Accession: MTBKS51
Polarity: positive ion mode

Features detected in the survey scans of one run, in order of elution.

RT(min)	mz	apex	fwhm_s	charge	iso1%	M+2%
16.02	486.390	9.0e1	10	-	-	-
16.02	186.983	8.7e1	5	-	-	-
16.02	365.285	7.2e1	45	-	-	-
16.02	660.504	7.0e1	5	-	-	-
16.02	500.515	6.8e1	16	-	-	-
16.02	617.439	5.9e1	6	-	-	-
16.02	293.285	4.7e1	4	-	-	-
16.02	432.356	4.4e1	2	-	-	-
16.03	503.412	1.4e2	7	-	-	-
16.03	477.410	1.3e2	19	-	-	-
16.03	657.555	8.4e1	5	-	-	-
16.03	140.998	8.2e1	16	-	-	-
16.03	682.629	6.5e1	4	-	-	-
16.03	354.298	6.3e1	5	-	-	-
16.03	389.281	5.3e1	13	-	-	-
16.03	349.282	4.9e1	7	-	-	-
16.04	619.580	1.4e2	20	-	-	-
16.04	437.375	1.2e2	18	-	-	-
16.04	467.423	1.2e2	12	-	-	-
16.04	543.450	1.1e2	8	-	-	-
16.04	676.656	1.1e2	6	-	-	-
16.04	473.363	1.0e2	11	-	-	-
16.04	448.378	9.8e1	7	-	-	-
16.04	684.613	9.3e1	10	-	-	-
16.04	365.289	8.1e1	15	-	-	-
16.04	474.387	7.9e1	4	-	-	-
16.04	596.493	7.8e1	7	-	-	-
16.04	483.370	7.2e1	4	-	-	-
16.04	554.433	7.0e1	6	-	-	-
16.04	442.436	6.6e1	7	-	-	-
16.04	397.332	6.2e1	3	-	-	-
16.04	368.310	5.5e1	5	-	-	-
16.04	921.707	4.8e1	6	-	-	-
16.05	646.608	1.6e2	5	-	-	-
16.05	644.598	1.5e2	19	-	-	-
16.05	484.477	1.4e2	6	-	-	-
16.05	619.588	1.4e2	5	-	-	-
16.05	426.397	1.3e2	12	-	-	-
16.05	451.392	1.2e2	63	-	-	-
16.05	335.278	1.1e2	14	-	-	-
16.05	624.635	1.1e2	4	-	-	-
16.05	366.316	1.1e2	7	-	-	-
16.05	609.601	1.0e2	6	-	-	-
16.05	425.375	8.9e1	5	-	-	-
16.05	555.450	7.9e1	12	-	-	-
16.05	661.620	7.7e1	8	-	-	-
16.05	377.292	7.7e1	6	-	-	-
16.05	677.650	7.6e1	6	-	-	-
16.05	354.292	6.6e1	16	-	-	-
16.05	689.654	5.9e1	5	-	-	-
16.05	525.399	5.1e1	5	-	-	-
16.06	498.395	1.2e2	9	-	-	-
16.06	462.395	1.1e2	17	-	-	-
16.06	658.622	1.0e2	11	-	-	-
16.06	483.456	9.7e1	6	-	-	-
16.06	514.427	9.2e1	9	-	-	-
16.06	652.657	8.4e1	3	-	-	-
16.06	692.671	7.8e1	5	-	-	-
16.06	806.533	4.7e1	5	-	-	-
16.06	413.277	4.7e1	13	-	-	-
16.07	603.550	1.6e2	46	-	-	-
16.07	642.581	1.3e2	4	-	-	-
16.07	615.551	1.1e2	4	-	-	-
16.07	613.533	9.6e1	3	-	-	-
16.07	597.504	9.3e1	4	-	-	-
16.07	631.585	8.7e1	12	-	-	-
16.07	540.431	8.6e1	5	-	-	-
16.07	583.476	8.3e1	8	-	-	-
16.07	186.983	7.6e1	11	-	-	-
16.07	460.380	7.2e1	5	-	-	-
16.07	660.474	5.7e1	6	-	-	-
16.07	355.302	5.6e1	4	-	-	-
16.07	341.284	5.3e1	9	-	-	-
16.07	431.331	4.4e1	6	-	-	-
16.07	382.341	4.0e1	9	-	-	-
16.07	384.349	4.0e1	6	-	-	-
16.08	612.538	1.6e2	6	-	-	-
16.08	640.569	1.2e2	7	-	-	-
16.08	599.514	1.1e2	6	-	-	-
16.08	490.428	1.6e2	9	-	-	-
16.08	626.541	1.0e2	2	-	-	-
16.08	657.562	9.8e1	7	-	-	-
16.08	500.412	8.0e1	5	-	-	-
16.08	667.562	6.4e1	8	-	-	-
16.08	728.570	5.0e1	6	-	-	-
16.09	676.647	1.3e2	19	-	-	-
16.09	449.377	1.2e2	33	-	-	-
16.09	488.406	1.0e2	4	-	-	-
16.09	627.543	9.4e1	5	-	-	-
16.09	686.646	7.9e1	19	1	50	-
16.09	678.680	7.8e1	2	-	-	-
16.09	291.252	6.6e1	10	-	-	-
16.09	680.702	5.7e1	7	-	-	-
16.09	282.279	5.1e1	14	-	-	-
16.09	610.170	4.0e1	5	-	-	-
16.10	519.453	1.4e2	6	-	-	-
16.10	672.613	1.2e2	4	-	-	-
16.10	670.594	1.2e2	15	-	-	-
16.10	623.613	9.9e1	17	-	-	-
16.10	456.434	9.0e1	5	-	-	-
16.10	746.553	8.8e1	5	-	-	-
16.10	702.670	7.7e1	12	-	-	-
16.10	383.328	4.6e1	6	-	-	-
16.10	610.180	4.2e1	6	-	-	-
16.11	545.466	1.5e2	9	-	-	-
16.11	453.401	1.2e2	3	-	-	-
16.11	542.555	8.6e1	19	-	-	-
16.11	460.373	8.3e1	11	-	-	-
16.11	638.546	8.0e1	6	-	-	-
16.11	434.364	7.1e1	30	-	-	-
16.11	713.603	6.1e1	5	-	-	-
16.11	702.681	5.7e1	7	-	-	-
16.11	284.911	4.5e1	5	-	-	-
16.12	636.617	1.7e2	8	-	-	-
16.12	624.626	1.6e2	10	-	-	-
16.12	686.523	1.4e2	15	-	-	-
16.12	543.440	1.2e2	15	-	-	-
16.12	459.352	1.2e2	13	-	-	-
16.12	397.341	6.8e1	7	-	-	-
16.12	659.625	5.1e1	3	-	-	-
16.12	921.699	4.7e1	6	-	-	-
16.12	715.677	4.5e1	4	-	-	-
16.13	475.386	1.2e2	8	-	-	-
16.13	463.387	1.1e2	4	-	-	-
16.13	659.508	8.9e1	9	-	-	-
16.13	704.688	8.5e1	6	-	-	-
16.13	141.962	6.5e1	7	-	-	-
16.13	313.237	6.4e1	14	-	-	-
16.13	458.367	6.2e1	5	-	-	-
16.13	420.350	6.0e1	15	-	-	-
16.13	410.351	1.5e2	27	-	-	-
16.13	357.261	1.1e2	34	-	-	-
16.13	421.349	1.0e2	27	-	-	-
16.13	429.317	6.7e1	6	-	-	-
16.13	417.319	4.8e1	8	-	-	-
16.13	371.275	4.7e1	4	-	-	-
16.13	341.278	4.6e1	4	-	-	-
16.14	511.491	1.5e2	5	-	-	-
16.14	573.405	1.5e2	9	-	-	-
16.14	529.427	1.5e2	12	-	-	-
16.14	530.457	1.5e2	17	-	-	-
16.14	660.626	1.5e2	24	-	-	-
16.14	619.578	1.4e2	5	-	-	-
16.14	569.570	1.3e2	12	-	-	-
16.14	684.598	1.2e2	5	-	-	-
16.14	573.508	1.1e2	10	-	-	-
16.14	654.595	1.0e2	9	-	-	-
16.14	690.667	8.8e1	6	-	-	-
16.14	443.330	8.6e1	8	-	-	-
16.14	700.534	7.2e1	4	-	-	-
16.14	393.313	6.2e1	7	-	-	-
16.14	442.426	6.1e1	3	-	-	-
16.14	368.314	5.4e1	8	-	-	-
16.14	728.693	4.6e1	5	-	-	-
16.14	472.480	4.0e1	5	-	-	-
16.15	617.560	1.3e2	10	-	-	-
16.15	499.400	1.2e2	7	-	-	-
16.15	658.612	1.1e2	6	-	-	-
16.15	635.615	1.0e2	8	-	-	-
16.15	408.357	8.7e1	36	-	-	-
16.15	611.625	7.8e1	9	-	-	-
16.15	273.167	7.2e1	11	-	-	-
16.15	414.394	4.0e1	9	-	-	-
16.16	445.326	1.6e2	11	-	-	-
16.16	584.492	1.4e2	3	-	-	-
16.16	609.591	1.2e2	6	-	-	-
16.16	674.646	1.2e2	6	-	-	-
16.16	678.670	1.0e2	7	-	-	-
16.16	474.389	8.1e1	3	-	-	-
16.16	645.594	7.4e1	3	-	-	-
16.16	790.578	7.2e1	4	-	-	-
16.16	471.359	7.0e1	9	-	-	-
16.16	514.524	6.7e1	10	-	-	-
16.16	644.475	6.2e1	9	-	-	-
16.17	424.369	1.5e2	32	-	-	-
16.17	664.656	1.2e2	31	-	-	-
16.17	465.331	1.2e2	3	-	-	-
16.17	450.397	1.1e2	18	-	-	-
16.17	712.622	9.0e1	5	-	-	-
16.17	583.583	8.5e1	4	-	-	-
16.17	443.335	8.3e1	14	-	-	-
16.17	409.349	6.8e1	10	-	-	-
16.17	625.633	6.2e1	5	-	-	-
16.17	103.960	5.3e1	21	-	-	-
16.17	356.314	4.2e1	6	-	-	-
16.17	471.473	4.1e1	4	-	-	-
16.18	628.566	1.5e2	12	-	-	-
16.18	574.425	1.4e2	6	-	-	-
16.18	479.424	1.4e2	22	-	-	-
16.18	447.359	1.2e2	35	-	-	-
16.18	487.372	1.2e2	6	-	-	-
16.18	488.413	1.1e2	2	-	-	-
16.18	527.428	1.0e2	13	-	-	-
16.18	380.326	1.0e2	6	-	-	-
16.18	682.608	9.5e1	9	-	-	-
16.18	456.438	8.7e1	6	-	-	-
16.18	291.251	6.1e1	4	-	-	-
16.18	747.562	5.5e1	4	-	-	-
16.18	431.326	4.1e1	2	-	-	-
16.19	482.397	1.3e2	6	-	-	-
16.19	435.362	1.2e2	47	-	-	-
16.19	619.590	1.2e2	3	-	-	-
16.19	461.376	1.1e2	21	-	-	-
16.19	411.358	9.9e1	15	-	-	-
16.19	319.295	9.0e1	5	-	-	-
16.19	641.560	8.7e1	5	-	-	-
16.19	558.491	1.7e2	10	-	-	-
16.19	571.475	1.3e2	6	-	-	-
16.19	485.384	1.3e2	6	-	-	-
16.19	453.399	1.1e2	6	-	-	-
16.19	470.461	1.1e2	18	-	-	-
16.19	647.611	9.5e1	11	-	-	-
16.19	677.659	7.2e1	5	-	-	-
16.19	217.107	5.5e1	31	-	-	-
16.20	478.425	1.6e2	7	-	-	-
16.20	504.441	1.6e2	5	-	-	-
16.20	612.529	1.5e2	12	-	-	-
16.20	621.597	1.3e2	29	-	-	-
16.20	688.658	9.2e1	11	-	-	-
16.20	669.581	7.5e1	7	-	-	-
16.20	394.341	7.2e1	16	-	-	-
16.20	706.687	6.8e1	7	-	-	-
16.20	511.395	5.3e1	8	-	-	-
16.20	500.502	5.2e1	2	-	-	-
16.20	406.339	4.3e1	4	-	-	-
16.20	432.362	4.0e1	7	-	-	-
16.21	516.440	1.3e2	11	-	-	-
16.21	702.526	1.1e2	5	1	55	-
16.21	366.313	1.0e2	7	-	-	-
16.21	672.625	1.0e2	15	-	-	-
16.21	393.318	6.2e1	5	-	-	-
16.21	584.602	5.1e1	6	-	-	-
16.21	444.345	4.9e1	8	-	-	-
16.22	571.464	1.5e2	9	-	-	-
16.22	658.506	1.5e2	27	-	-	-
16.22	465.338	1.1e2	5	-	-	-
16.22	499.392	1.0e2	11	-	-	-
16.22	698.614	1.0e2	10	-	-	-
16.22	657.556	1.0e2	5	-	-	-
16.22	583.466	8.0e1	6	-	-	-
16.22	353.288	7.7e1	12	-	-	-
16.22	540.425	7.3e1	7	-	-	-
16.22	772.608	5.0e1	5	-	-	-
16.22	758.575	4.8e1	6	-	-	-
16.22	382.333	4.4e1	5	-	-	-
16.22	610.171	4.2e1	5	-	-	-
16.23	642.567	1.5e2	7	1	50	-
16.23	490.425	1.4e2	13	-	-	-
16.23	626.548	1.3e2	13	-	-	-
16.23	557.457	1.2e2	12	-	-	-
16.23	446.350	8.2e1	6	-	-	-
16.23	692.683	7.9e1	12	-	-	-
16.23	601.453	7.6e1	4	-	-	-
16.23	611.618	7.0e1	4	-	-	-
16.23	429.313	6.3e1	4	-	-	-
16.23	368.311	5.4e1	7	-	-	-
16.23	284.912	4.2e1	4	-	-	-
16.24	505.439	1.4e2	12	-	-	-
16.24	633.594	1.4e2	7	-	-	-
16.24	545.459	1.4e2	7	-	-	-
16.24	377.293	1.0e2	7	-	-	-
16.24	575.417	9.0e1	5	-	-	-
16.24	411.353	8.9e1	3	-	-	-
16.24	704.684	8.0e1	2	-	-	-
16.24	700.651	7.9e1	5	-	-	-
16.24	397.340	7.4e1	15	-	-	-
16.24	415.297	6.9e1	14	-	-	-
16.24	352.301	5.8e1	10	-	-	-
16.24	596.481	5.6e1	3	-	-	-
16.24	486.488	4.7e1	3	-	-	-
16.24	738.676	4.0e1	3	-	-	-
16.24	503.428	1.2e2	7	-	-	-
16.24	640.563	1.2e2	7	-	-	-
16.24	483.456	1.2e2	6	-	-	-
16.24	459.352	1.2e2	30	-	-	-
16.24	690.661	1.0e2	4	-	-	-
16.24	726.630	8.6e1	7	-	-	-
16.24	746.550	7.7e1	6	-	-	-
16.24	555.443	7.3e1	5	-	-	-
16.24	716.683	6.8e1	15	-	-	-
16.24	539.420	6.6e1	5	-	-	-
16.24	653.555	5.7e1	8	-	-	-
16.24	730.684	5.1e1	8	-	-	-
16.24	375.267	4.0e1	7	-	-	-
16.25	509.472	1.6e2	5	-	-	-
16.25	498.390	1.4e2	9	-	-	-
16.25	662.633	1.3e2	9	-	-	-
16.25	146.984	1.0e2	62	-	-	-
16.25	482.389	9.1e1	5	-	-	-
16.25	457.349	8.0e1	21	-	-	-
16.25	273.169	7.2e1	11	-	-	-
16.26	512.403	1.4e2	19	-	-	-
16.26	371.100	1.3e2	4	-	-	-
16.26	685.530	1.3e2	3	-	-	-
16.26	633.145	9.7e1	3	-	-	-
16.26	421.353	8.7e1	4	-	-	-
16.26	611.172	7.0e1	5	-	-	-
16.26	713.607	5.9e1	5	-	-	-
16.26	392.305	5.3e1	4	-	-	-
16.26	703.666	5.2e1	9	-	-	-
16.26	672.511	5.1e1	5	-	-	-
16.26	349.284	4.7e1	5	-	-	-
16.27	636.622	1.6e2	3	-	-	-
16.27	644.592	1.5e2	9	-	-	-
16.27	656.583	1.3e2	7	-	-	-
16.27	624.622	1.3e2	5	-	-	-
16.27	453.406	9.7e1	8	-	-	-
16.27	658.622	9.1e1	8	-	-	-
16.27	654.579	8.8e1	5	-	-	-
16.27	661.626	7.6e1	6	-	-	-
16.27	677.667	6.8e1	4	-	-	-
16.28	544.478	1.4e2	11	-	-	-
16.28	487.378	1.3e2	26	-	-	-
16.28	477.409	1.2e2	7	-	-	-
16.28	684.584	1.1e2	4	-	-	-
16.28	513.402	9.9e1	4	-	-	-
16.28	475.384	9.5e1	3	-	-	-
16.28	380.320	9.2e1	9	-	-	-
16.28	678.667	8.9e1	4	-	-	-
16.28	641.547	8.9e1	4	-	-	-
16.28	514.427	7.7e1	7	-	-	-
16.28	663.645	7.7e1	5	-	-	-
16.28	397.333	7.0e1	5	-	-	-
16.28	186.986	5.4e1	5	-	-	-
16.28	381.319	5.2e1	11	-	-	-
16.28	486.494	4.8e1	7	-	-	-
16.28	403.299	4.4e1	3	-	-	-
16.29	595.579	1.3e2	3	-	-	-
16.29	465.407	1.1e2	6	-	-	-
16.29	690.674	9.0e1	8	-	-	-
16.29	431.329	4.9e1	5	-	-	-
16.29	402.296	4.4e1	5	-	-	-
16.30	335.279	1.1e2	12	-	-	-
16.30	573.510	8.8e1	4	-	-	-
16.30	407.336	5.1e1	5	-	-	-
16.30	969.649	4.5e1	4	-	-	-
16.30	369.315	4.2e1	6	-	-	-
16.30	569.577	1.1e2	3	-	-	-
16.30	678.265	7.5e1	4	-	-	-
16.30	665.668	5.7e1	5	-	-	-
16.30	625.638	5.2e1	5	-	-	-
16.31	645.241	1.1e2	4	-	-	-
16.31	672.277	9.0e1	4	-	-	-
16.31	687.254	7.2e1	3	-	-	-
16.31	469.361	6.1e1	3	-	-	-
16.31	648.307	5.9e1	3	-	-	-
16.31	654.257	5.5e1	4	-	-	-
16.31	700.662	5.0e1	3	-	-	-
16.31	102.093	4.6e1	14	-	-	-
16.32	638.263	1.6e2	3	-	-	-
16.32	689.271	1.4e2	4	-	-	-
16.32	1261.531	1.3e2	3	-	-	-
16.32	621.265	1.2e2	5	-	-	-
16.32	663.210	1.1e2	4	-	-	-
16.32	701.270	9.4e1	2	-	-	-
16.32	1245.538	9.0e1	3	-	-	-
16.32	460.383	5.8e1	5	-	-	-
16.32	643.590	5.2e1	4	-	-	-
16.32	665.203	4.9e1	4	-	-	-
16.32	514.533	4.3e1	4	-	-	-
16.33	1229.545	1.1e2	3	1	93	-
16.33	609.843	1.1e2	4	-	-	-
16.33	705.263	1.0e2	4	-	-	-
16.33	646.257	8.1e1	4	-	-	-
16.33	964.697	7.8e1	4	-	-	-
16.34	502.430	9.4e1	5	-	-	-
16.35	555.561	9.1e1	5	-	-	-
16.35	925.628	8.0e1	5	-	-	-
16.35	706.704	4.7e1	5	-	-	-
16.35	539.519	1.5e2	4	-	-	-
16.35	920.673	1.5e2	7	1	58	30
16.35	467.425	1.1e2	3	-	-	-
16.35	568.449	9.1e1	3	-	-	-
16.35	408.357	7.6e1	14	-	-	-
16.35	442.430	6.5e1	7	-	-	-
16.35	381.326	5.8e1	5	-	-	-
16.35	533.368	5.4e1	4	-	-	-
16.35	420.357	5.2e1	11	-	-	-
16.36	567.557	1.6e2	8	-	-	-
16.36	575.516	1.5e2	3	-	-	-
16.36	557.447	1.2e2	4	-	-	-
16.36	701.559	5.0e1	3	-	-	-
16.37	535.487	1.7e2	6	-	-	-
16.37	900.513	1.5e2	3	1	44	-
16.37	441.366	1.3e2	11	-	-	-
16.37	335.276	1.2e2	10	-	-	-
16.37	479.420	1.2e2	4	-	-	-
16.37	881.596	1.0e2	4	1	70	-
16.37	627.541	9.9e1	6	-	-	-
16.37	635.606	9.8e1	5	-	-	-
16.37	489.413	9.2e1	8	-	-	-
16.37	597.599	7.7e1	7	-	-	-
16.37	941.598	7.6e1	3	-	-	-
16.37	419.347	6.1e1	2	-	-	-
16.37	691.669	5.8e1	3	-	-	-
16.37	407.331	5.5e1	4	-	-	-
16.37	349.294	4.9e1	4	-	-	-
16.38	571.472	1.3e2	8	-	-	-
16.38	598.506	1.2e2	6	-	-	-
16.38	881.608	1.1e2	6	1	64	32
